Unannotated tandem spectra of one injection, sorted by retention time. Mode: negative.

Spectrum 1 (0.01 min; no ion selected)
301.9 (42), 343.1 (63), 360.6 (100), 423.5 (11), 448.8 (42), 562.5 (11)

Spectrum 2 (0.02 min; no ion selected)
302.2 (26), 323.4 (26), 339.5 (11), 358.7 (42), 363.6 (53), 404.6 (100), 588.3 (16)

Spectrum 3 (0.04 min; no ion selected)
319.4 (50), 354.6 (50), 387.4 (42), 402.8 (83), 419.4 (100)

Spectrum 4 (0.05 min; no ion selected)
314.0 (80), 358.8 (100), 397.5 (40), 578.0 (40)

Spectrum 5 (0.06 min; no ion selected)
301.1 (27), 319.4 (36), 322.9 (100), 358.9 (45), 400.0 (18), 464.0 (36)

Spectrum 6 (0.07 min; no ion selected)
302.0 (50), 320.0 (67), 340.8 (83), 358.6 (100), 420.6 (50), 462.7 (50), 501.6 (83)

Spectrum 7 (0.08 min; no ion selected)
303.5 (25), 340.2 (11), 361.1 (100), 373.7 (5), 439.4 (11), 450.8 (13), 467.2 (8), 570.8 (13)

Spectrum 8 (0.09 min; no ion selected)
315.2 (19), 319.4 (57), 338.7 (14), 358.8 (24), 387.1 (100), 390.8 (38)

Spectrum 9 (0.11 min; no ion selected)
304.3 (28), 344.6 (14), 354.5 (12), 358.8 (53), 382.0 (100), 532.7 (7), 750.6 (14)

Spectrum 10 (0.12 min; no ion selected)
319.0 (83), 359.5 (100), 366.0 (67), 398.2 (33), 446.6 (58)

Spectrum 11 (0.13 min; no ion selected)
339.6 (71), 350.0 (14), 359.3 (86), 376.5 (100), 399.7 (21), 402.7 (14), 420.6 (21), 542.0 (14)

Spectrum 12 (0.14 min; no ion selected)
323.3 (12), 337.2 (33), 346.7 (12), 381.7 (100), 420.0 (67), 453.6 (92), 534.0 (54)

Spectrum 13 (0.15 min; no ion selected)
339.3 (100), 359.1 (33), 385.4 (22), 403.0 (33), 476.0 (30), 580.6 (22)

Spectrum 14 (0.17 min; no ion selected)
335.3 (44), 341.4 (33), 358.3 (67), 379.8 (89), 392.5 (39), 407.7 (100), 577.2 (44), 634.4 (56)

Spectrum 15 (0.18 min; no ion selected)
315.1 (93), 322.6 (40), 334.0 (80), 340.9 (93), 353.5 (13), 481.8 (100), 508.5 (13)

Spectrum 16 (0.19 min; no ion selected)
301.0 (100), 314.7 (8), 320.6 (32), 358.9 (58), 362.0 (11), 405.4 (32), 416.0 (47), 530.2 (21)

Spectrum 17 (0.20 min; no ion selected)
404.7 (100)

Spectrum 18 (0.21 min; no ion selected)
323.2 (27), 339.8 (100), 378.5 (11), 384.8 (22), 446.0 (41)

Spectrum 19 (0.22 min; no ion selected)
358.8 (100), 387.6 (15), 398.7 (32), 404.7 (5), 417.5 (25), 534.2 (23), 572.7 (5)

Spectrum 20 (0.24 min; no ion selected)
319.4 (100), 338.8 (57), 358.9 (30), 398.6 (61), 402.0 (17), 420.8 (17), 491.6 (26), 500.0 (35), 727.6 (43)

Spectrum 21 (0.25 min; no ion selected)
302.0 (52), 358.0 (52), 361.3 (17), 378.5 (9), 417.0 (100), 463.5 (17), 536.0 (17), 554.0 (52)

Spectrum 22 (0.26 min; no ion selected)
340.8 (11), 346.3 (6), 357.5 (100), 369.5 (4), 401.0 (34), 419.1 (34), 955.0 (26)

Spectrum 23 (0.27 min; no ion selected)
315.1 (33), 358.9 (48), 385.6 (26), 406.0 (44), 472.4 (44), 493.1 (100), 804.2 (15)

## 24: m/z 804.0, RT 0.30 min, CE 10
399.0 (39), 400.9 (39), 432.9 (44), 490.0 (49), 517.0 (46), 660.0 (52), 663.9 (71), 677.9 (52), 679.8 (71), 803.9 (100)

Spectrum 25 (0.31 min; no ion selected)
302.5 (11), 321.1 (100), 339.7 (39), 358.7 (72), 386.0 (33), 391.5 (6), 404.0 (25), 431.6 (14), 805.0 (11)

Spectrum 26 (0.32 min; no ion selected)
377.8 (100), 388.0 (44), 470.0 (100)

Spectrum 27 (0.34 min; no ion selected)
321.0 (75), 386.2 (25), 427.5 (100), 442.3 (19), 451.5 (12), 488.5 (50), 644.0 (25)

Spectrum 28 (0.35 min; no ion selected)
359.2 (100), 396.6 (38), 418.1 (88), 575.0 (56)

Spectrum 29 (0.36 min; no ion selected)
319.3 (9), 324.0 (30), 349.2 (15), 358.2 (9), 405.8 (100), 415.6 (78), 533.6 (11), 551.4 (11), 557.2 (20), 696.0 (7)

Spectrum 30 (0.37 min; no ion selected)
358.7 (57), 362.5 (21), 378.6 (50), 386.4 (50), 389.6 (79), 408.3 (100), 429.0 (29)

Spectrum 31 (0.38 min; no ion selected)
314.8 (18), 341.5 (100), 354.5 (18), 358.7 (36), 417.1 (55), 491.5 (9)

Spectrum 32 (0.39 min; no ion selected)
320.3 (76), 344.9 (47), 358.8 (24), 370.7 (18), 447.3 (100)

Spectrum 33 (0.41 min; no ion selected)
302.8 (36), 314.6 (36), 338.7 (57), 342.5 (14), 385.4 (43), 400.3 (100), 481.5 (86), 531.8 (93)

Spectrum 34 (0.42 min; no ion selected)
301.7 (11), 320.5 (100), 358.8 (75), 391.5 (7), 399.2 (89), 465.6 (36)

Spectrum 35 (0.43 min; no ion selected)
314.5 (7), 322.0 (44), 339.2 (74), 357.2 (56), 386.0 (56), 402.0 (15), 425.0 (100), 444.5 (33), 513.4 (22)

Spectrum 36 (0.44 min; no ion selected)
321.6 (100), 343.1 (39), 359.1 (44), 400.0 (44), 407.7 (17), 466.0 (22), 532.0 (50), 761.4 (39)

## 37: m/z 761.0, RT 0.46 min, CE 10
440.9 (76), 516.8 (67), 551.0 (62), 556.9 (69), 577.0 (73), 596.9 (49), 656.9 (51), 700.9 (45), 740.9 (75), 760.9 (100)

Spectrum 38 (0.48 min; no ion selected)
302.2 (69), 321.2 (100), 344.6 (75), 359.1 (25), 362.0 (25), 378.5 (91), 398.6 (19), 465.1 (44), 469.9 (53), 779.0 (28)

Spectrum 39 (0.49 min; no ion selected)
335.7 (13), 359.6 (100), 370.0 (9), 377.7 (40), 387.4 (13), 425.3 (7), 441.3 (7), 446.0 (18), 488.0 (27), 795.5 (4)

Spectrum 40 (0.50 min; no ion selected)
321.4 (19), 338.7 (44), 342.4 (31), 357.9 (100), 404.0 (94), 419.0 (75), 427.5 (12), 523.3 (25), 913.5 (19)

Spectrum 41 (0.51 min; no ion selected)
332.5 (17), 338.3 (25), 401.0 (100), 406.0 (67)

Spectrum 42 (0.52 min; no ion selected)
301.4 (18), 317.3 (44), 336.5 (35), 358.9 (41), 379.0 (29), 404.7 (100), 450.2 (59), 462.0 (35), 475.6 (35), 513.0 (71)

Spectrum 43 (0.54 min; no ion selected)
313.2 (67), 404.8 (67), 646.6 (100), 749.0 (67)

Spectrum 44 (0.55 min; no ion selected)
322.0 (31), 358.3 (100), 375.0 (10), 378.6 (21), 486.0 (62), 532.4 (34), 752.8 (34)

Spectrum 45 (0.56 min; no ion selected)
302.7 (7), 321.2 (50), 349.6 (11), 355.6 (45), 359.1 (27), 379.0 (100), 418.3 (7), 447.6 (23), 531.2 (9), 574.2 (9)

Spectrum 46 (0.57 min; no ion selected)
302.0 (58), 314.0 (79), 322.5 (32), 358.2 (100), 404.2 (47), 419.5 (42), 427.3 (32), 507.3 (16), 562.6 (63)

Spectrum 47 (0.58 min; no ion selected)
312.2 (38), 322.0 (57), 339.2 (38), 358.9 (57), 378.0 (38), 398.0 (100), 437.8 (19), 446.8 (48), 504.3 (29), 557.3 (67)

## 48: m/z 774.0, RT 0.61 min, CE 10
253.1 (43), 409.0 (54), 603.9 (75), 611.8 (100), 644.9 (54), 653.8 (86), 690.0 (57), 733.9 (68), 753.9 (89), 773.9 (64)

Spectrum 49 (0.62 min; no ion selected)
314.4 (100), 358.7 (17), 384.0 (9), 430.5 (26)

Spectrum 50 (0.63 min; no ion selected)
302.0 (11), 321.8 (19), 359.8 (100), 379.0 (33), 383.9 (33), 407.2 (25), 490.0 (11)

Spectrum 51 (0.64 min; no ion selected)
314.5 (5), 339.4 (14), 377.2 (19), 384.0 (29), 390.6 (14), 399.0 (64), 409.4 (29), 462.8 (100), 761.7 (7)

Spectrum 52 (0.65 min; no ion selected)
334.0 (16), 340.4 (100), 358.6 (72), 532.5 (24), 777.8 (32)

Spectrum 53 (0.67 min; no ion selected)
358.8 (100), 446.5 (5), 466.7 (8), 493.0 (52), 510.5 (10), 579.4 (15)

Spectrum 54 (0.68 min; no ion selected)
301.1 (48), 311.0 (60), 319.6 (40), 354.2 (28), 358.6 (72), 379.2 (100), 387.4 (24), 406.0 (32), 424.5 (24), 485.0 (60)

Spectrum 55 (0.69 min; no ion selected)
313.5 (34), 320.9 (34), 338.2 (79), 358.8 (21), 401.3 (100), 427.0 (21), 512.4 (15)

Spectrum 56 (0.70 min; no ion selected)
339.3 (100), 428.8 (67), 434.6 (40), 454.3 (20), 490.0 (60), 533.0 (53), 680.0 (27)

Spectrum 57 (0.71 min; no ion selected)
322.0 (29), 358.4 (16), 379.5 (100), 385.1 (39), 426.2 (26), 450.0 (29)

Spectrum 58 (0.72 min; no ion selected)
303.2 (42), 358.7 (100), 380.8 (33), 396.0 (33), 427.1 (75), 470.0 (33), 507.0 (75)

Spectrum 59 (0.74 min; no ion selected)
322.0 (30), 334.0 (12), 339.3 (52), 358.3 (100), 362.8 (24), 374.6 (18), 385.3 (9), 426.0 (12), 439.0 (64)

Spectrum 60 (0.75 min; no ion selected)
339.2 (100), 357.7 (39), 362.5 (48), 386.8 (9), 406.4 (22), 446.0 (46), 470.6 (15), 582.8 (11)

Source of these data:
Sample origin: Mus musculus
Mass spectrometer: ABI Sciex 5500 QTrap
Preparation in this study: Lens homogenized in PBS, chloroform/methanol extraction with NaCl phase separation, dried organic phase reconstituted in chloroform/methanol; reversed-phase C18 LC, negative mode on ABI Sciex 5500 QTrap (EMS with IDA, precursor scans).
Study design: Lipidomics of mouse embryonic lenses at E18.5 comparing Gpx4 knockout with wild type to test how GPX4 loss affects phospholipids and oxidized phospholipids. Four pooled lens samples per genotype were each acquired with three scan types.
Sample: method: precursor scan 255, negative mode, C18; time: embryonic day 18.5; genotype: wild type; material: embryonic eye lens
Study: Deficiency in glutathione peroxidase 4 (GPX4) results in abnormal lens development and newborn cataract
Accession: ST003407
